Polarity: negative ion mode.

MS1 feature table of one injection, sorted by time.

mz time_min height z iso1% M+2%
496.084 5.97 2.7e1 - - -
569.989 5.99 3.7e1 - - -
547.025 5.99 3.3e1 - - -
244.849 5.99 3.3e1 - - -
430.103 5.99 3.0e1 - - -
660.906 5.99 2.6e1 - - -
144.891 6.05 3.7e1 - - -
142.891 6.05 2.2e1 - - -
363.714 6.07 2.5e1 - - -
163.888 6.07 2.0e1 - - -
301.779 6.09 3.4e1 - - -
496.706 6.09 2.3e1 - - -
401.793 6.09 2.3e1 - - -
474.697 6.09 1.6e1 - - -
532.681 6.09 1.3e1 - - -
216.818 6.11 2.3e1 - - -
250.936 6.12 3.0e1 - - -
342.841 6.12 1.8e1 - - -
270.853 6.14 3.1e1 - - -
166.886 6.14 2.3e1 - - -
243.848 6.14 2.1e1 - - -
184.881 6.14 1.5e1 - - -
933.117 6.16 3.3e1 - - -
299.774 6.16 2.9e1 - - -
190.879 6.16 2.9e1 - - -
929.127 6.16 2.5e1 - - -
309.768 6.16 1.7e1 - - -
322.747 6.16 1.1e1 - - -
242.857 6.17 2.7e1 - - -
995.076 6.17 2.5e1 - - -
145.890 6.17 2.1e1 - - -
431.120 6.17 2.0e1 - - -
238.861 6.19 3.1e1 - - -
531.699 6.19 2.2e1 - - -
200.888 6.19 1.6e1 - - -
301.774 6.21 3.6e1 - - -
163.884 6.21 2.0e1 - - -
324.739 6.21 1.4e1 - - -
239.860 6.21 1.3e1 - - -
310.774 6.22 3.7e1 - - -
